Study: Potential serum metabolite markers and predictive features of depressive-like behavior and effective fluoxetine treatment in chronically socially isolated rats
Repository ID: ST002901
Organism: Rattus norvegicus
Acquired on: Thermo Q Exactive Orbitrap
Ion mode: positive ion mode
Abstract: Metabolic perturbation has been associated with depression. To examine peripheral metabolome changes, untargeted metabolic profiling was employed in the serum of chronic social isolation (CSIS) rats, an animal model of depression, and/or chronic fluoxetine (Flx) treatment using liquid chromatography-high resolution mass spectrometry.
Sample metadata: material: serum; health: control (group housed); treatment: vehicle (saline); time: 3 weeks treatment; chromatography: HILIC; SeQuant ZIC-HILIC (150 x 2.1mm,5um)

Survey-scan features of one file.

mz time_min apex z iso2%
84.0635 2.98 3.5e6 - -
162.0550 3.04 2.2e6 - -
238.1114 3.14 6.9e6 1 15
238.1089 3.14 5.2e6 1 101
163.0305 3.14 2.9e6 1 26
238.1150 3.14 2.2e6 - -
238.0989 3.20 9.5e8 1 32
207.0567 3.20 3.6e7 1 30
125.0150 3.20 3.5e7 1 32
166.0415 3.20 3.2e7 1 31
179.0618 3.20 1.6e7 1 30
220.0883 3.20 1.4e7 1 30
239.0970 3.20 4.2e6 - -
189.0461 3.20 2.4e6 1 27
304.2989 3.20 2.1e6 - -
152.0258 3.20 2.1e6 1 34
165.0098 3.20 2.0e6 1 29
165.0462 3.20 1.7e6 - -
83.0602 3.36 8.1e7 1 -
240.0786 3.36 9.0e6 1 32
61.0397 3.36 2.9e6 - -
412.3197 3.36 2.2e6 - -
298.3460 3.41 4.6e6 - -
61.0398 3.47 3.6e8 1 1
61.0398 3.52 5.5e8 1 -
121.0718 3.52 1.8e7 1 -
62.0431 3.52 8.0e6 - -
62.0367 3.52 5.1e6 - -
100.0755 3.52 2.6e6 - -
224.0832 3.57 1.0e8 1 33
102.0661 3.57 6.2e7 1 -
207.0567 3.57 2.6e7 1 30
166.0415 3.57 1.1e7 1 30
179.0618 3.57 6.8e6 1 31
61.0385 3.57 4.2e6 1 -
127.0120 3.57 3.6e6 - -
102.0660 3.62 4.5e7 1 1
242.2835 3.62 3.4e6 - -
139.0499 3.62 2.7e6 1 -
286.3096 3.68 4.8e7 1 -
84.0635 3.68 3.4e6 - -
83.0602 3.73 7.9e7 1 -
95.0602 3.73 2.5e6 - -
258.2785 3.79 3.9e8 1 1
256.2992 3.79 7.4e6 1 -
83.0602 3.84 7.9e7 1 -
228.2678 3.84 7.7e7 1 1
487.5181 3.84 1.1e7 1 -
148.0423 3.84 8.3e6 1 -
478.3811 3.84 6.0e6 1 -
221.1207 3.84 4.8e6 - -
221.1103 3.90 1.1e9 1 4
230.2471 3.90 2.2e8 1 1
450.3497 3.90 1.1e7 - -
222.1086 3.90 6.0e6 - -
504.2082 3.90 5.0e6 - -
477.1892 3.90 2.5e6 - -
152.0495 3.90 1.8e6 - -
200.2370 3.95 2.7e7 1 -
133.0605 4.01 5.9e6 - -
238.0988 4.06 5.0e8 1 32
207.0567 4.06 1.9e7 1 30
125.0150 4.06 1.8e7 1 31
166.0415 4.06 1.7e7 1 31
179.0618 4.06 7.8e6 1 32
220.0883 4.06 7.4e6 - -
81.0446 4.06 6.0e6 - -
222.0854 4.06 2.2e6 1 -
83.0602 4.11 8.6e7 1 -
374.3618 4.17 2.2e6 1 -
81.0447 4.22 6.1e6 - -
330.3358 4.22 4.3e6 1 -
346.3309 4.28 9.8e6 1 2
61.0398 4.28 6.8e6 - -
302.3048 4.33 1.9e7 1 2
95.0603 4.33 2.2e6 - -
253.1000 4.39 1.6e7 1 4
61.0399 4.39 4.9e6 - -
274.2735 4.44 6.2e7 1 1
318.2997 4.44 3.7e7 1 2
362.3255 4.44 6.6e6 1 2
188.2006 4.44 4.6e6 1 -
95.0602 4.44 2.7e6 - -
104.1068 4.44 2.0e6 1 -
290.2681 4.61 7.0e6 1 -
134.0598 4.67 2.4e7 1 -
246.2421 4.67 1.2e7 1 1
100.0755 4.67 2.8e6 - -
135.0631 4.67 2.1e6 1 -
83.0602 4.73 6.2e7 - -
237.1050 4.73 1.1e7 1 1
61.0398 4.73 5.8e6 - -
139.0499 4.84 2.1e7 1 -
262.2370 4.84 5.3e6 1 -
100.0755 4.84 2.6e6 - -
218.2111 4.95 1.0e7 1 -
136.0616 4.95 3.4e6 1 -
334.2368 5.00 2.4e6 1 2
189.0867 5.22 4.5e6 1 1
130.0497 5.22 2.5e6 1 -
83.0603 5.50 4.3e7 - -
100.0755 5.56 4.1e6 - -
232.1287 5.56 2.2e6 1 -
104.1068 5.56 2.0e6 - -
144.9819 5.56 1.7e6 - -
242.0111 5.67 3.5e6 1 4
163.0861 5.67 3.4e6 - -
448.3410 5.67 3.0e6 1 -
163.0862 5.78 9.8e6 1 -
426.3568 5.78 9.8e6 1 -
428.3727 5.78 4.3e6 1 4
182.1536 5.78 2.1e6 1 -
328.1381 5.83 7.5e6 1 2
424.3410 5.83 7.2e6 1 -
400.3411 5.89 1.6e7 1 3
398.3254 5.89 2.4e6 1 -
253.1000 5.99 1.0e8 1 5
370.2940 5.99 2.0e6 1 -
372.3097 6.05 7.2e6 1 2
219.1738 6.10 2.0e6 1 -
294.1538 6.16 3.2e7 1 2
81.0447 6.16 6.8e6 - -
95.0602 6.16 2.9e6 - -
301.1709 6.16 2.1e6 1 -
132.1016 6.16 2.0e6 - -
344.2785 6.21 3.7e6 1 -
252.0779 6.27 1.9e7 1 32
83.0602 6.38 1.0e8 1 -
100.0754 6.38 4.3e6 - -
132.1016 6.38 2.0e6 - -
254.0935 6.43 2.1e7 - -
256.0905 6.43 6.8e6 1 1
209.0723 6.43 2.9e6 - -
226.0987 6.43 2.3e6 1 30
314.2315 6.43 2.2e6 1 -
238.0625 6.54 9.8e6 1 32
193.0411 6.54 2.4e6 1 30
221.0359 6.54 1.7e6 1 29
240.0781 6.65 1.8e8 1 32
195.0568 6.65 1.5e7 1 30
166.0721 6.65 1.0e7 1 4
177.0462 6.65 1.0e7 1 31
205.0411 6.65 7.9e6 1 28
61.0398 6.65 4.9e6 - -
223.0516 6.65 4.9e6 1 33
151.0306 6.65 4.3e6 1 30
166.0415 6.65 4.0e6 1 31
125.0150 6.65 3.9e6 1 29
222.0675 6.65 3.1e6 1 29
142.0775 6.65 2.7e6 1 4
288.2160 6.65 2.7e6 1 -
138.9943 6.65 2.1e6 1 29
115.0541 6.65 1.8e6 1 -
163.0306 6.65 1.7e6 1 36
300.2888 6.70 5.5e6 1 -
282.2783 6.70 2.8e6 - -
156.1380 6.76 1.1e7 1 -
74.0599 6.76 1.9e6 1 -
752.5565 6.93 1.7e6 1 23
280.1382 6.98 6.7e6 1 2
260.1849 6.98 3.5e6 - -
768.5515 6.98 1.7e6 1 -
83.0602 7.04 1.7e8 1 -
242.0933 7.04 5.1e6 1 35
61.0398 7.10 5.9e6 - -
60.0446 7.10 2.1e6 - -
744.5517 7.10 1.8e6 1 15
246.1695 7.21 5.5e7 1 -
279.1696 7.21 2.2e6 - -
142.1224 7.26 1.1e7 1 -
116.1068 7.32 2.3e7 1 -
61.0398 7.32 5.0e6 - -
312.1103 7.32 2.5e6 1 4
83.0603 7.37 1.5e8 1 -
100.0755 7.37 5.7e6 1 -
245.1854 7.37 4.3e6 1 -
132.1017 7.37 4.2e6 - -
244.1538 7.37 1.7e6 - -
104.1068 7.43 3.5e6 - -
232.1539 7.48 1.3e8 1 1
173.0918 7.48 2.3e6 1 -
112.0504 7.60 3.1e6 1 -
258.1079 7.60 1.7e6 - -
86.0962 7.65 2.7e6 1 -
202.1072 7.71 6.5e6 1 -
226.0816 7.81 2.8e6 1 -
130.1224 7.81 1.9e6 - -
466.3283 7.87 5.0e6 - -
231.1698 7.87 1.7e6 - -
218.1383 7.93 3.2e8 1 1
83.0602 7.93 1.9e8 1 -
438.2967 7.93 5.8e6 - -
502.2914 7.98 1.9e7 1 -
160.1328 7.98 1.9e7 1 -
84.0635 7.98 9.1e6 1 -
343.2943 7.98 3.8e6 1 -
186.0579 7.98 2.3e6 - -
229.1539 7.98 2.3e6 - -
526.2914 7.98 1.9e6 1 -
528.3070 7.98 1.7e6 1 -
482.3231 8.04 3.2e7 1 4
478.2918 8.04 1.7e7 1 -
480.3075 8.04 1.2e7 1 -
81.0447 8.04 6.9e6 - -
468.3072 8.04 2.6e6 1 -
83.0602 8.09 1.7e8 1 -
454.2918 8.09 3.2e7 1 4
207.1124 8.09 1.3e7 - -
132.1017 8.09 6.6e6 - -
338.0860 8.09 5.2e6 - -
601.3330 8.09 3.1e6 1 -
583.3226 8.09 2.3e6 1 -
60.0445 8.09 1.7e6 - -
173.1281 8.15 5.7e7 1 -
167.0924 8.15 1.4e7 - -
180.1452 8.15 4.6e6 - -
834.5985 8.20 1.7e7 1 -
830.5675 8.20 1.4e7 1 -
836.6130 8.20 9.4e6 1 30
832.5810 8.20 7.0e6 1 -
766.5732 8.20 2.0e6 - -
810.5999 8.26 1.1e8 1 15
782.5688 8.26 8.8e7 1 -
808.5835 8.26 4.3e7 1 -
806.5681 8.26 2.9e7 1 -
796.5830 8.26 7.0e6 1 17
780.5523 8.26 2.9e6 1 -
794.6034 8.26 2.1e6 1 -
824.6136 8.26 1.9e6 - -
784.5814 8.32 4.4e7 1 -
104.1063 8.32 1.0e7 - -
798.5616 8.32 5.7e6 1 -
826.5929 8.32 4.6e6 1 16
768.5878 8.32 3.7e6 1 15
824.5768 8.32 2.3e6 1 -
768.5516 8.32 1.9e6 - -
90.0654 8.32 1.7e6 - -
758.5684 8.37 1.5e8 1 -
786.5990 8.37 6.3e7 1 16
772.5830 8.37 4.7e6 1 24
756.5519 8.37 4.2e6 1 -
166.0858 8.43 3.8e8 1 -
120.0805 8.43 3.6e8 1 -
176.1130 8.43 5.9e7 - -
129.1043 8.43 5.0e7 - -
144.0804 8.43 1.7e7 - -
103.0540 8.43 1.2e7 - -
76.0755 8.43 9.8e6 - -
732.5515 8.43 8.5e6 1 -
744.5518 8.43 5.7e6 1 -
730.5360 8.43 5.0e6 1 -
128.1009 8.43 3.4e6 - -
149.0593 8.43 3.3e6 - -
151.1437 8.43 3.3e6 - -
746.5662 8.43 2.6e6 1 -
861.6655 8.43 2.2e6 - -
190.0857 8.43 1.9e6 - -
105.1100 8.48 3.5e7 1 -
734.5668 8.48 1.8e7 1 12
774.5613 8.48 9.8e6 1 13
100.0754 8.48 9.1e6 1 -
104.1032 8.48 4.8e6 - -
104.1103 8.48 3.6e6 - -
60.0809 8.48 3.0e6 - -
802.5923 8.48 2.9e6 1 -
746.6026 8.48 2.9e6 - -
104.1096 8.48 2.7e6 - -
720.5510 8.48 2.3e6 - -
706.5356 8.48 2.2e6 1 -
800.5748 8.48 1.9e6 1 -
104.1018 8.48 1.7e6 - -
204.1225 8.54 3.4e8 1 1
86.0959 8.54 8.1e6 - -
81.0446 8.54 7.7e6 - -
95.0602 8.54 3.2e6 - -
720.5867 8.54 2.4e6 1 -
814.5562 8.54 1.9e6 1 -
144.1015 8.54 1.8e6 - -
85.0281 8.54 1.8e6 - -
858.5814 8.54 1.7e6 1 13
86.0961 8.59 9.4e7 1 -
159.1123 8.59 1.4e7 1 -
209.0914 8.59 1.1e7 - -
132.0958 8.59 3.8e6 - -
61.0398 8.59 3.2e6 - -
830.5506 8.59 3.1e6 1 19
192.0649 8.59 2.8e6 - -
132.1016 8.65 8.5e8 1 -
139.1186 8.65 6.2e7 1 -
138.1153 8.65 2.5e6 - -
114.0660 8.70 3.5e8 1 -
115.0630 8.70 4.1e6 - -
112.0504 8.75 3.1e8 1 -
455.1876 8.75 9.5e7 - -
228.0973 8.75 5.9e7 1 -
100.0755 8.75 4.9e6 - -
238.0986 8.75 4.5e6 1 29
805.6190 8.75 2.3e6 - -
86.0962 8.81 8.4e7 - -
811.6662 8.81 1.9e7 1 -
809.6503 8.81 3.2e6 1 -
147.1205 8.81 2.9e6 - -
86.0963 8.87 7.7e7 - -
813.6816 8.87 3.4e7 1 23
92.1100 8.87 8.8e6 - -
785.6504 8.87 4.5e6 1 -
787.6657 8.87 3.9e6 1 12
799.6662 8.87 2.5e6 1 -
801.6812 8.87 2.2e6 1 13
701.5570 8.92 9.9e6 - -
81.0446 8.92 6.3e6 - -
203.1386 8.92 4.1e6 - -
731.6035 8.92 3.5e6 1 11
262.1640 8.92 2.9e6 - -
729.5882 8.92 2.1e6 1 -
188.0702 8.98 4.8e8 1 -
205.0967 8.98 3.9e8 1 -
703.5735 8.98 8.7e7 1 -
144.0805 8.98 2.9e7 - -
258.1077 8.98 2.1e7 - -
132.0805 8.98 1.6e7 - -
689.5569 8.98 4.4e6 - -
118.0859 8.98 1.7e6 - -
83.0602 9.03 1.3e8 1 -
171.1124 9.03 1.4e7 - -
130.0854 9.03 2.3e6 - -
544.3391 9.09 2.5e8 1 6
568.3382 9.09 2.4e7 1 -
570.3540 9.09 1.9e7 1 -
60.4811 9.09 1.3e7 - -
550.3855 9.09 8.0e6 1 -
572.3699 9.09 7.7e6 1 -
548.3702 9.09 7.0e6 1 -
184.0729 9.09 6.8e6 1 -
538.3856 9.09 4.7e6 1 -
552.4014 9.09 3.9e6 - -
524.3704 9.14 2.9e8 1 5
522.3549 9.14 1.2e8 1 -
510.3545 9.14 1.8e7 1 5
536.3703 9.14 1.8e6 - -
520.3392 9.20 2.3e8 1 -
508.3391 9.20 2.0e6 1 -
518.3228 9.20 2.0e6 1 -
496.3095 9.20 1.9e6 - -
496.3394 9.25 5.7e8 1 5
150.0581 9.25 9.7e7 1 4
494.3234 9.25 3.2e7 1 -
156.0718 9.25 1.8e7 - -
133.0315 9.25 1.7e7 - -
104.0526 9.25 4.1e6 - -
124.0831 9.25 1.7e6 - -
83.0602 9.31 1.3e8 - -
482.3234 9.31 3.5e7 1 5
468.3078 9.36 3.6e7 1 4
508.3750 9.36 1.1e7 - -
560.3332 9.36 4.3e6 1 -
186.1121 9.36 2.7e6 - -
510.3916 9.36 2.3e6 - -
229.1541 9.36 2.3e6 - -
143.1177 9.36 1.9e6 - -
160.0753 9.42 7.7e7 - -
482.3593 9.42 2.8e7 1 -
271.1392 9.42 5.5e6 - -
104.1068 9.42 3.3e6 - -
248.1485 9.42 2.0e6 - -
162.1105 9.42 1.9e6 - -
83.0602 9.47 1.1e8 1 -
536.3332 9.47 3.2e6 1 -
61.0397 9.47 1.7e6 - -
162.1121 9.53 6.7e8 1 1
112.0503 9.53 5.6e7 - -
244.0920 9.53 2.9e7 1 -
72.0806 9.53 1.1e7 - -
148.0964 9.58 4.4e6 - -
162.1193 9.58 3.6e6 - -
118.0859 9.63 5.3e8 1 -
124.0997 9.63 3.2e7 - -
73.0840 9.63 5.1e6 - -
167.0480 9.63 4.5e6 - -
298.1485 9.63 4.3e6 - -
130.0859 9.63 2.8e6 - -
96.0805 9.63 2.4e6 - -
119.0831 9.63 2.1e6 - -
198.0967 9.69 2.3e7 1 1
132.1016 9.69 1.8e7 1 -
261.1436 9.69 8.3e6 1 -
81.0446 9.69 7.6e6 1 -
127.0498 9.69 7.0e6 - -
141.1131 9.69 3.6e6 - -
294.1536 9.69 3.3e6 1 -
276.1431 9.69 1.9e6 1 -
158.1173 9.74 5.8e8 1 -
157.0969 9.74 5.5e6 1 -
119.0159 9.74 2.4e6 - -
136.0424 9.74 2.1e6 - -
159.1142 9.74 1.8e6 - -
60.0558 9.79 6.8e6 - -
131.0813 9.90 1.1e7 - -
81.0446 9.90 6.9e6 - -
95.0602 9.90 3.0e6 - -
